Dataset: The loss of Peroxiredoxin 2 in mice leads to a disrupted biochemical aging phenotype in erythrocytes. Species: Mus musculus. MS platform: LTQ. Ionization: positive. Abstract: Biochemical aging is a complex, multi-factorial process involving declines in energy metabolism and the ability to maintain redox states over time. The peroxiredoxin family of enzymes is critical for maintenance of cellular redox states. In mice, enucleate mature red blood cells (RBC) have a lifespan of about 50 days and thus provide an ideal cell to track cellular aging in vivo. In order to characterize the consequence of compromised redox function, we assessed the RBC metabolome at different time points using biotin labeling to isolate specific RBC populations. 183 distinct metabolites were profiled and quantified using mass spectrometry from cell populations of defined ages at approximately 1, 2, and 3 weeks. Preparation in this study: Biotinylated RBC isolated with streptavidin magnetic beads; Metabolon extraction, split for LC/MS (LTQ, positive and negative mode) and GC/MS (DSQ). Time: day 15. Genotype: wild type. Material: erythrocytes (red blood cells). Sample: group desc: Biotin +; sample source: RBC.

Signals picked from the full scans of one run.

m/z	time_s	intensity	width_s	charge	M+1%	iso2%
445.3	283	3.6e4	3	1	38	-
578.5	283	2.6e4	3	1	51	-
574.0	283	2.0e4	2	-	-	-
575.0	283	1.8e4	2	-	-	-
571.6	283	1.6e4	3	-	-	-
703.2	283	1.3e4	2	-	-	-
714.3	283	1.2e4	3	-	-	-
433.3	283	1.0e4	2	-	-	-
708.1	283	9.8e3	2	-	-	-
570.3	283	8.9e3	3	-	-	-
587.2	284	5.0e4	2	1	26	-
581.7	284	3.0e4	2	1	55	-
729.6	284	2.9e4	2	-	-	-
128.3	284	1.4e4	3	-	-	-
347.9	284	9.3e3	4	-	-	-
724.9	284	7.8e3	3	-	-	-
599.6	284	5.3e4	2	1	50	-
590.9	284	3.6e4	2	-	-	-
580.1	284	2.9e4	2	-	-	-
582.1	284	2.8e4	3	-	-	-
728.5	284	2.1e4	4	-	-	-
583.9	284	2.1e4	2	-	-	-
723.1	284	1.4e4	3	-	-	-
749.3	285	6.9e4	2	-	-	-
489.3	285	4.5e4	2	1	37	-
602.3	285	4.3e4	3	-	-	-
744.9	285	4.2e4	2	-	-	-
592.4	285	3.2e4	3	-	-	-
349.2	285	9.3e3	5	-	-	-
356.2	285	9.0e3	7	-	-	-
363.2	285	8.3e3	7	-	-	-
608.4	285	6.1e4	2	-	-	-
609.3	285	4.4e4	2	-	-	-
601.5	285	3.8e4	2	-	-	-
751.5	285	3.5e4	2	-	-	-
755.7	285	3.3e4	2	-	-	-
598.1	285	3.2e4	2	-	-	-
148.3	285	3.2e4	74	-	-	-
772.6	285	2.1e4	2	-	-	-
756.3	285	1.7e4	2	-	-	-
735.2	285	9.4e3	3	-	-	-
522.0	285	8.4e3	4	-	-	-
742.8	285	8.0e3	1	-	-	-
610.3	285	4.6e4	2	-	-	-
615.6	285	3.7e4	2	-	-	-
766.8	285	3.6e4	2	-	-	-
606.6	285	2.5e4	2	-	-	-
759.7	285	2.2e4	2	-	-	-
513.1	285	1.3e4	3	-	-	-
293.2	285	1.3e4	4	-	-	-
467.1	285	8.9e3	4	-	-	-
503.3	285	8.8e3	5	-	-	-
400.2	285	8.4e3	3	-	-	-
350.2	285	8.3e3	6	-	-	-
619.1	286	6.0e4	2	-	-	-
628.1	286	4.9e4	2	-	-	-
520.2	286	2.1e4	3	1	24	-
380.3	286	9.6e3	4	-	-	-
634.7	286	7.4e4	1	-	-	-
627.9	286	6.0e4	3	-	-	-
533.3	286	5.6e4	2	-	-	-
534.5	286	5.0e4	2	-	-	-
535.2	286	4.5e4	2	-	-	-
633.1	286	4.5e4	2	1	23	-
778.2	286	3.8e4	2	-	-	-
527.4	286	3.8e4	3	-	-	-
789.0	286	3.6e4	2	-	-	-
625.3	286	2.1e4	2	-	-	-
539.3	286	2.0e4	3	-	-	-
524.8	286	1.7e4	4	-	-	-
769.4	286	1.6e4	2	-	-	-
315.2	287	5.3e4	2	-	-	-
307.2	287	5.2e4	2	-	-	-
640.7	287	5.1e4	2	-	-	-
193.1	287	2.7e4	3	-	-	-
308.2	287	2.1e4	2	-	-	-
809.4	287	2.0e4	4	-	-	-
327.2	287	1.8e4	13	-	-	-
545.8	287	1.5e4	4	-	-	-
798.6	287	1.3e4	3	-	-	-
541.2	287	1.2e4	2	-	-	-
947.9	287	1.2e4	3	-	-	-
302.4	287	1.2e4	3	-	-	-
358.2	287	1.1e4	2	-	-	-
787.1	287	9.6e3	3	-	-	-
429.3	287	8.5e3	4	-	-	-
642.1	287	6.2e4	2	-	-	-
650.1	287	4.8e4	3	-	-	-
412.4	287	2.1e4	4	-	-	-
467.8	287	1.0e4	7	-	-	-
356.5	287	9.1e3	4	-	-	-
822.0	287	6.2e4	2	-	-	-
833.0	287	5.1e4	3	1	47	-
808.7	287	1.7e4	1	-	-	-
663.1	288	7.1e4	2	-	-	-
849.6	288	7.0e4	2	1	79	-
554.2	288	6.6e4	2	1	44	-
562.3	288	6.4e4	2	-	-	-
568.6	288	6.1e4	2	-	-	-
835.1	288	3.8e4	3	-	-	-
566.5	288	3.5e4	2	-	-	-
668.5	288	7.2e4	2	-	-	-
272.1	288	6.3e4	2	-	-	-
569.5	288	6.2e4	2	-	-	-
567.5	288	4.0e4	2	-	-	-
672.5	288	3.8e4	3	-	-	-
846.4	288	3.6e4	2	-	-	-
266.2	288	3.2e4	2	-	-	-
832.1	288	2.1e4	3	-	-	-
428.1	288	1.2e4	2	-	-	-
387.5	288	1.2e4	4	-	-	-
582.4	289	5.6e4	2	-	-	-
584.0	289	5.1e4	4	-	-	-
865.8	289	3.6e4	3	-	-	-
866.8	289	3.4e4	1	-	-	-
676.1	289	2.6e4	2	-	-	-
856.5	289	1.9e4	4	-	-	-
318.1	289	1.2e4	2	-	-	-
434.3	289	1.1e4	5	-	-	-
125.2	289	9.0e3	2	-	-	-
592.5	289	6.8e4	2	-	-	-
703.7	289	6.5e4	2	-	-	-
872.7	289	5.9e4	2	-	-	-
868.4	289	2.5e4	2	-	-	-
877.6	289	2.2e4	2	-	-	-
836.1	289	1.3e4	3	-	-	-
720.5	289	5.9e4	2	-	-	-
238.1	289	1.4e4	13	-	-	-
334.3	289	1.4e4	4	-	-	-
519.1	289	1.0e4	3	-	-	-
738.1	290	7.1e4	2	-	-	-
739.0	290	5.8e4	2	1	52	-
742.1	290	4.5e4	2	-	-	-
531.6	290	4.4e4	2	-	-	-
530.4	290	3.5e4	3	-	-	-
747.6	290	3.3e4	5	-	-	-
447.4	290	2.0e4	4	-	-	-
450.1	290	1.9e4	2	-	-	-
412.9	290	1.8e4	2	-	-	-
911.3	290	1.7e4	2	-	-	-
923.8	290	1.3e4	3	-	-	-
947.3	290	7.4e4	2	-	-	-
640.2	290	6.7e4	2	-	-	-
742.5	290	6.3e4	2	-	-	-
641.2	290	5.9e4	1	-	-	-
536.9	290	5.1e4	1	-	-	-
927.5	290	5.0e4	2	-	-	-
228.2	290	7.3e4	2	-	-	-
775.6	290	6.6e4	1	-	-	-
958.2	290	5.5e4	1	-	-	-
980.3	290	5.1e4	2	-	-	-
559.3	290	4.8e4	2	-	-	-
543.5	290	4.4e4	3	-	-	-
648.6	290	4.0e4	2	-	-	-
630.0	290	3.8e4	4	-	-	-
282.1	290	3.0e4	4	-	-	-
783.5	290	2.4e4	2	-	-	-
965.6	290	1.7e4	4	-	-	-
800.6	290	1.2e4	4	-	-	-
576.3	291	5.9e4	2	-	-	-
569.5	291	5.8e4	3	-	-	-
793.2	291	5.7e4	2	-	-	-
768.4	291	5.6e4	2	-	-	-
969.4	291	5.2e4	2	-	-	-
566.5	291	4.9e4	3	-	-	-
677.3	291	4.6e4	4	-	-	-
570.4	291	4.0e4	4	-	-	-
774.5	291	3.5e4	3	-	-	-
560.2	291	2.9e4	8	-	-	-
194.1	291	2.2e4	14	-	-	-
808.4	291	2.0e4	2	-	-	-
122.3	291	1.0e4	30	-	-	-
678.9	291	7.4e4	2	1	60	-
578.4	291	6.4e4	2	-	-	-
588.4	291	5.8e4	2	-	-	-
565.7	291	5.3e4	2	-	-	-
606.5	291	4.6e4	5	-	-	-
795.3	291	3.2e4	2	-	-	-
526.2	291	2.5e4	3	-	-	-
475.2	291	1.6e4	3	-	-	-
119.1	291	1.1e4	3	-	-	-
372.1	291	8.1e3	4	-	-	-
687.4	292	6.5e4	2	-	-	-
582.1	292	6.4e4	4	-	-	-
698.3	292	6.0e4	2	-	-	-
597.1	292	5.4e4	2	-	-	-
167.0	292	5.4e4	97	-	-	-
701.3	292	4.4e4	3	1	62	-
842.7	292	4.2e4	2	-	-	-
591.8	292	4.2e4	5	-	-	-
589.1	292	4.1e4	1	-	-	-
506.3	292	4.1e4	2	1	51	-
598.1	292	3.6e4	2	-	-	-
695.1	292	3.1e4	2	-	-	-
810.5	292	2.8e4	4	-	-	-
461.2	292	1.8e4	2	-	-	-
404.2	292	1.2e4	2	-	-	-
416.2	292	1.1e4	7	-	-	-
523.6	292	7.8e3	3	-	-	-
607.1	292	6.2e4	2	-	-	-
